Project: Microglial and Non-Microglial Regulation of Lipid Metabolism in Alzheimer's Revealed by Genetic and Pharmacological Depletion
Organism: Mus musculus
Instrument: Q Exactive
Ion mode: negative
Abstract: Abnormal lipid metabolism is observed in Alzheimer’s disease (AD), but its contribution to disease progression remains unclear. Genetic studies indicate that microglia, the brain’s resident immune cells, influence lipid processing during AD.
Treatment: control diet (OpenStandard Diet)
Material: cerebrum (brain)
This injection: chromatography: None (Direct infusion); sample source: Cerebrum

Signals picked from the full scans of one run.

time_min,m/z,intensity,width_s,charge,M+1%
0.17,786.850,8.9e2,4,-,-
0.17,732.407,8.9e2,6,-,-
0.17,717.317,8.4e2,5,-,-
0.17,674.365,8.2e2,6,-,-
0.18,699.495,1.5e3,5,-,-
0.18,616.111,1.4e3,9,-,-
0.18,659.945,1.4e3,4,-,-
0.18,658.380,1.2e3,8,-,-
0.18,616.165,1.2e3,10,-,-
0.18,742.938,1.2e3,5,-,-
0.18,874.606,1.0e3,8,-,-
0.18,638.293,1.0e3,5,-,-
0.18,739.505,1.0e3,6,-,-
0.18,620.355,8.8e2,5,-,-
0.18,684.999,8.7e2,4,-,-
0.18,552.170,8.2e2,4,-,-
0.18,647.044,6.5e2,5,-,-
0.19,850.522,1.8e4,12,1,59
0.19,901.543,1.2e4,13,1,48
0.19,866.519,7.1e3,12,1,48
0.19,619.414,6.9e3,14,2,80
0.19,726.370,6.2e3,6,-,-
0.19,664.345,4.3e3,12,-,-
0.19,628.370,3.3e3,11,1,32
0.19,899.528,2.5e3,12,-,-
0.19,634.334,2.2e3,9,-,-
0.19,697.355,2.1e3,11,-,-
0.19,822.525,1.9e3,2,-,-
0.19,774.526,1.7e3,9,-,-
0.19,704.376,1.7e3,8,-,-
0.19,920.845,1.7e3,10,-,-
0.19,750.498,1.7e3,8,-,-
0.19,748.483,1.6e3,9,-,-
0.19,694.428,1.6e3,9,-,-
0.19,611.094,1.5e3,6,-,-
0.19,826.522,1.4e3,8,-,-
0.19,709.439,1.3e3,4,-,-
0.19,807.500,1.3e3,6,-,-
0.19,815.562,1.3e3,6,-,-
0.19,975.780,1.2e3,3,-,-
0.19,626.949,1.2e3,5,-,-
0.19,616.098,1.2e3,15,-,-
0.19,616.131,1.2e3,15,-,-
0.19,616.122,1.1e3,9,-,-
0.19,676.417,1.1e3,6,-,-
0.19,892.928,1.1e3,2,-,-
0.19,599.196,1.0e3,3,-,-
0.19,603.321,9.9e2,5,-,-
0.19,817.501,9.9e2,4,-,-
0.19,941.803,9.7e2,6,-,-
0.19,801.546,9.5e2,3,-,-
0.19,744.553,8.7e2,7,-,-
0.19,696.335,8.7e2,4,-,-
0.19,570.217,8.6e2,4,-,-
0.19,758.495,8.4e2,4,-,-
0.19,727.002,8.1e2,5,2,127
0.20,718.464,1.4e3,10,-,-
0.20,902.637,1.1e3,4,-,-
0.20,934.535,1.0e3,6,-,-
0.20,737.442,1.0e3,5,-,-
0.20,874.514,9.8e2,6,-,-
0.20,607.225,8.7e2,3,-,-
0.21,609.322,8.1e2,6,-,-
0.22,882.510,2.1e3,9,-,-
0.22,688.381,9.2e2,8,-,-
0.22,772.438,8.0e2,3,-,-
0.22,616.250,4.8e2,4,-,-
0.23,802.522,2.9e3,10,-,-
0.23,805.541,2.9e3,12,-,-
0.23,616.053,1.4e3,7,-,-
0.23,898.506,1.3e3,9,-,-
0.23,780.528,1.2e3,5,-,-
0.23,616.070,1.1e3,7,-,-
0.23,915.522,1.1e3,8,-,-
0.23,812.470,9.3e2,5,-,-
0.23,925.924,7.1e2,2,-,-
0.24,642.944,1.5e3,7,-,-
0.24,616.087,1.1e3,14,-,-
0.24,650.328,9.1e2,9,-,-
0.24,740.425,9.1e2,4,-,-
0.24,678.401,8.0e2,3,-,-
0.24,678.360,7.6e2,3,-,-
0.24,616.225,7.0e2,3,-,-
0.24,638.329,6.5e2,3,-,-
0.30,616.342,1.3e2,3,-,-
0.32,677.570,2.8e2,9,-,-
0.35,616.044,9.5e2,3,-,-
0.35,616.033,8.9e2,5,-,-
0.37,616.278,2.0e2,5,-,-
0.40,616.140,6.9e2,6,-,-
0.44,641.236,3.2e4,2,-,-
0.44,707.284,2.8e4,2,-,-
0.44,569.238,1.8e4,3,-,-
0.44,585.269,1.7e4,2,-,-
0.44,744.952,1.4e4,9,-,-
0.44,627.283,6.3e4,3,1,35
0.44,575.301,6.1e4,2,1,26
0.44,671.309,5.9e4,3,1,23
0.44,554.044,5.8e4,2,-,-
0.44,644.959,5.4e4,2,-,-
0.44,723.279,5.3e4,3,1,27
0.44,605.239,5.2e4,2,-,-
0.44,607.153,5.1e4,2,-,-
0.44,607.208,5.1e4,2,-,-
0.44,683.187,4.7e4,3,1,43
0.44,553.247,4.6e4,2,-,-
0.44,559.363,4.6e4,2,-,-
0.44,577.283,4.6e4,2,-,-
0.44,581.135,4.6e4,2,-,-
0.44,783.274,4.3e4,3,-,-
0.44,555.244,4.2e4,2,-,-
0.44,607.227,4.1e4,2,-,-
0.44,683.296,4.0e4,2,-,-
0.44,609.308,3.9e4,2,-,-
0.44,551.249,3.8e4,2,-,-
0.44,685.306,3.7e4,3,-,-
0.44,557.204,3.6e4,3,-,-
0.44,599.215,3.6e4,3,-,-
0.44,577.205,3.6e4,3,-,-
0.44,563.167,3.5e4,2,-,-
0.44,577.167,3.5e4,2,-,-
0.44,625.193,3.3e4,3,-,-
0.44,587.194,3.3e4,3,-,-
0.44,604.159,3.3e4,2,-,-
0.44,647.247,3.2e4,2,-,-
0.44,609.225,3.2e4,2,-,-
0.44,717.293,3.1e4,4,-,-
0.44,781.278,3.0e4,4,-,-
0.44,645.304,3.0e4,2,-,-
0.44,683.308,2.9e4,4,-,-
0.44,587.217,2.8e4,4,1,58
0.44,613.266,2.8e4,2,-,-
0.44,565.049,2.8e4,3,-,-
0.44,737.308,2.8e4,2,-,-
0.44,689.261,2.8e4,4,-,-
0.44,569.251,2.7e4,3,1,48
0.44,681.189,2.7e4,3,-,-
0.44,811.289,2.6e4,3,-,-
0.44,751.253,2.6e4,2,-,-
0.44,627.191,2.6e4,2,-,-
0.44,562.047,2.5e4,3,-,-
0.44,601.212,2.5e4,3,-,-
0.44,575.158,2.5e4,2,-,-
0.44,564.044,2.5e4,3,-,-
0.44,813.285,2.4e4,5,-,-
0.44,665.176,2.4e4,3,-,-
0.44,694.956,2.4e4,4,-,-
0.44,571.202,2.4e4,2,-,-
0.44,641.273,2.4e4,3,-,-
0.44,647.209,2.3e4,2,-,-
0.44,585.379,2.2e4,4,-,-
0.44,733.299,2.2e4,3,-,-
0.44,576.072,2.2e4,4,-,-
0.44,695.261,2.2e4,2,-,-
0.44,671.140,2.2e4,2,-,-
0.44,569.274,2.2e4,3,-,-
0.44,633.153,2.1e4,3,-,-
0.44,561.160,2.1e4,3,-,-
0.44,583.312,2.1e4,2,-,-
0.44,615.379,2.1e4,2,-,-
0.44,815.282,2.1e4,3,-,-
0.44,560.035,2.1e4,3,-,-
0.44,623.225,2.1e4,2,-,-
0.44,689.331,2.1e4,2,-,-
0.44,735.413,2.1e4,3,-,-
0.44,613.143,2.1e4,2,-,-
0.44,637.339,2.1e4,3,-,-
0.44,649.207,2.1e4,4,-,-
0.44,655.171,2.1e4,3,-,-
0.44,659.285,2.0e4,3,-,-
0.44,569.347,2.0e4,3,-,-
0.44,637.160,2.0e4,3,-,-
0.44,587.347,2.0e4,3,-,-
0.44,593.297,2.0e4,3,-,-
0.44,667.306,1.9e4,2,-,-
0.44,613.410,1.9e4,3,-,-
0.44,569.204,1.8e4,4,-,-
0.44,617.260,1.8e4,2,-,-
0.44,691.273,1.8e4,3,-,-
0.44,741.246,1.8e4,3,-,-
0.44,567.535,1.8e4,4,-,-
0.44,563.052,1.8e4,4,-,-
0.44,943.385,1.8e4,4,-,-
0.44,637.302,1.7e4,3,-,-
0.44,617.344,1.7e4,2,-,-
0.44,561.343,1.7e4,3,-,-
0.44,625.228,1.7e4,5,-,-
0.44,638.262,1.7e4,3,-,-
0.44,687.303,1.6e4,3,-,-
0.44,597.190,1.5e4,2,-,-
0.44,663.179,1.5e4,3,-,-
0.44,829.330,1.5e4,2,-,-
0.44,638.164,1.5e4,3,-,-
0.44,568.252,1.5e4,3,-,-
0.44,566.184,1.5e4,3,-,-
0.44,621.355,1.5e4,4,-,-
0.44,581.192,1.5e4,3,-,-
0.44,567.046,1.5e4,4,-,-
0.44,731.270,1.5e4,3,-,-
0.44,653.286,1.5e4,3,-,-
0.44,675.302,1.4e4,3,-,-
0.44,561.306,1.4e4,3,-,-
0.44,699.351,1.3e4,3,-,-
0.44,606.156,1.3e4,2,-,-
0.44,640.263,1.3e4,6,-,-
0.44,639.300,1.2e4,3,-,-
0.44,601.314,1.2e4,3,-,-
0.44,567.259,1.2e4,3,-,-
0.44,761.329,1.2e4,4,-,-
0.44,794.948,1.1e4,8,-,-
0.45,578.069,3.3e4,4,-,-
0.45,595.177,2.8e4,3,-,-
0.45,603.332,2.5e4,3,-,-
0.45,689.275,2.3e4,3,-,-
0.45,615.264,2.3e4,4,-,-
0.45,583.201,2.2e4,3,-,-
0.45,611.214,1.9e4,4,-,-
0.45,697.230,1.8e4,3,-,-
0.45,737.410,1.7e4,4,-,-
0.45,661.254,1.7e4,4,-,-
0.45,681.217,1.7e4,5,-,-
0.45,631.276,1.6e4,3,-,-
0.45,651.245,1.6e4,4,-,-
0.45,619.338,1.6e4,5,-,-
0.45,613.211,1.5e4,5,-,-
0.45,553.278,1.4e4,4,-,-
0.45,568.181,1.2e4,4,-,-
0.45,580.066,1.2e4,4,-,-
0.45,567.188,1.1e4,3,-,-
0.45,653.224,1.1e4,4,-,-
0.45,677.252,1.1e4,3,-,-
0.46,699.228,1.3e4,4,-,-
0.48,868.949,8.3e3,6,-,-
0.49,856.536,1.5e4,5,-,-
0.49,626.949,1.1e4,7,-,-
0.50,659.945,7.3e3,3,-,-
0.51,973.549,7.9e3,3,-,-
0.51,902.546,1.0e4,3,-,-
0.51,634.324,8.7e3,5,-,-
0.52,647.364,7.1e3,3,-,-
0.53,678.461,1.6e4,6,-,-
0.53,776.940,9.2e3,8,-,-
0.53,672.459,9.0e3,4,-,-
0.53,573.328,7.4e3,4,-,-
0.53,567.271,7.1e3,3,-,-
0.53,607.360,6.8e3,4,-,-
0.54,590.950,7.2e3,5,-,-
0.55,825.452,1.1e4,6,-,-
0.56,742.938,1.3e4,6,-,-
0.56,732.433,1.2e4,9,-,-
0.56,644.385,1.1e4,7,-,-
0.56,633.331,1.1e4,4,-,-
0.56,676.947,9.1e3,7,-,-
0.56,790.499,8.0e3,3,-,-
0.56,899.525,7.3e3,3,-,-
0.58,937.805,1.5e4,5,1,83
0.58,604.323,1.1e4,5,-,-
0.58,678.402,3.0e4,7,-,-
0.58,976.783,2.0e4,3,-,-
0.58,823.542,1.1e4,6,-,-
0.58,608.318,9.5e3,6,-,-
0.59,678.462,4.0e4,7,-,-
0.59,792.543,3.3e4,2,-,-
0.59,587.319,2.1e4,7,-,-
0.59,817.500,2.0e4,7,-,-
0.59,754.572,1.9e4,9,-,-
0.59,749.526,1.8e4,4,-,-
0.59,618.329,1.7e4,8,-,-
0.59,740.383,1.6e4,3,-,-
0.59,729.454,1.2e4,14,-,-
0.59,759.499,1.2e4,7,-,-
0.59,660.952,1.1e4,4,-,-
0.59,684.539,9.5e3,5,-,-
0.59,821.854,9.3e3,9,-,-
0.60,851.571,1.9e4,9,-,-
0.60,771.429,1.7e4,9,-,-
0.60,792.385,1.6e4,2,-,-
0.60,869.551,1.5e4,4,-,-
0.61,916.849,1.5e4,3,-,-
0.62,727.525,1.2e4,4,-,-
0.63,795.475,1.2e4,4,-,-
0.63,605.316,1.2e4,3,-,-
0.63,723.512,1.1e4,4,-,-
0.63,834.269,7.5e3,5,-,-
0.65,625.281,1.7e4,9,-,-
0.65,605.369,1.6e4,12,-,-
0.65,604.361,1.5e4,10,-,-
0.65,831.592,1.5e4,8,-,-
0.65,844.560,1.3e4,4,-,-
0.65,698.480,1.2e4,3,-,-
0.65,815.597,1.2e4,5,-,-
0.65,770.467,1.2e4,5,-,-
0.65,892.530,5.1e4,14,-,-
0.65,771.476,5.0e4,4,-,-
0.65,678.463,4.7e4,3,1,43
0.65,838.539,4.2e4,17,-,-
0.65,892.642,4.0e4,3,-,-
0.65,604.313,3.9e4,9,-,-
0.65,651.405,3.9e4,5,-,-
0.65,758.969,3.9e4,10,-,-
0.65,683.499,3.5e4,3,-,-
0.65,776.551,3.5e4,4,-,-
0.65,711.435,3.3e4,5,-,-
0.65,699.476,2.6e4,4,-,-
0.65,700.482,2.6e4,12,-,-
0.65,721.962,2.5e4,7,-,-
0.65,807.532,2.3e4,12,-,-
0.65,690.386,2.3e4,6,-,-
0.65,593.284,2.3e4,3,-,-
0.65,765.523,2.2e4,9,-,-
0.65,754.440,2.2e4,4,-,-
0.65,865.570,1.9e4,6,-,-
0.65,867.504,1.9e4,7,-,-
0.65,902.600,1.8e4,12,-,-
0.65,722.338,1.7e4,9,-,-
0.65,794.947,1.7e4,3,-,-
0.65,944.540,1.6e4,6,-,-
0.65,564.341,1.6e4,6,-,-
0.65,948.479,1.5e4,4,-,-
0.65,751.525,1.5e4,8,-,-
0.65,973.547,1.4e4,6,-,-
0.65,711.530,1.4e4,6,-,-
0.66,774.998,2.7e4,4,-,-
0.67,679.358,4.6e4,9,-,-
0.67,819.516,3.4e4,4,-,-
0.67,913.578,3.0e4,10,-,-
0.67,657.484,2.5e4,9,-,-
0.67,703.516,2.2e4,7,-,-
0.67,768.543,2.0e4,12,-,-
0.67,607.360,1.9e4,6,-,-
0.67,717.524,1.8e4,4,-,-
0.67,606.878,1.7e4,8,-,-
0.67,737.441,1.4e4,12,-,-
0.67,678.240,1.2e4,4,-,-
0.67,760.545,1.1e4,6,-,-
0.68,770.503,4.7e4,14,-,-
0.68,759.498,2.8e4,2,-,-
0.68,749.530,2.8e4,2,-,-
0.68,696.466,1.7e4,10,-,-
0.69,818.531,3.3e4,9,1,53
0.69,831.535,3.3e4,9,-,-
0.69,785.991,2.6e4,8,-,-
0.69,633.331,2.1e4,12,-,-
0.69,825.452,1.6e4,4,-,-
0.69,726.944,1.6e4,4,-,-
0.69,795.476,1.5e4,4,-,-
0.69,709.941,1.2e4,4,-,-
0.70,728.510,5.4e4,4,-,-
0.70,780.528,4.6e4,7,-,-
0.70,880.609,3.7e4,8,-,-
0.70,889.559,2.8e4,9,-,-
0.70,837.580,2.7e4,10,-,-
0.70,804.535,2.3e4,8,-,-
0.70,776.555,2.2e4,3,-,-
0.70,654.288,2.1e4,9,-,-
0.70,908.534,2.0e4,12,-,-
0.70,785.513,1.5e4,5,-,-
0.70,913.527,1.5e4,12,-,-
0.71,726.541,5.8e4,13,-,-
0.71,659.547,4.7e4,3,-,-
0.71,722.970,3.7e4,7,-,-
0.71,665.271,3.6e4,4,-,-
0.71,880.505,2.9e4,18,-,-
0.71,901.542,2.9e4,9,-,-
0.71,847.529,2.9e4,6,-,-
0.71,587.319,2.9e4,3,-,-
0.71,828.459,2.8e4,10,-,-
0.71,834.579,2.7e4,25,-,-
0.71,732.479,2.6e4,5,-,-
0.71,581.273,2.5e4,10,-,-
0.71,973.834,2.4e4,6,-,-
0.71,694.355,2.3e4,12,-,-
0.71,842.502,2.2e4,15,-,-
0.71,557.308,2.1e4,5,-,-
0.71,692.411,2.0e4,6,-,-
0.71,914.581,1.8e4,15,-,-
0.71,796.444,1.8e4,4,-,-
0.71,634.335,1.8e4,12,-,-
0.71,769.532,1.6e4,3,-,-
0.72,759.977,6.0e4,6,-,-
0.72,746.468,3.3e4,7,-,-
0.72,770.425,3.3e4,8,-,-
0.72,908.638,2.9e4,13,-,-
0.72,858.620,2.2e4,10,-,-
0.72,581.513,1.9e4,7,-,-
0.72,704.302,1.8e4,5,-,-
0.72,592.946,1.6e4,10,-,-
0.72,758.468,3.2e4,9,-,-
0.72,576.952,1.6e4,4,-,-
0.74,818.579,3.3e4,3,-,-
0.74,600.510,2.3e4,3,-,-
0.74,778.572,2.3e4,10,-,-
0.74,745.500,2.1e4,9,-,-
0.74,659.945,1.8e4,6,-,-
0.75,830.589,3.8e4,7,-,-
0.75,685.515,3.3e4,12,-,-
0.75,675.484,2.9e4,6,-,-
0.75,729.541,2.4e4,12,-,-
0.75,772.546,1.5e4,9,-,-
0.76,821.543,6.2e4,4,-,-
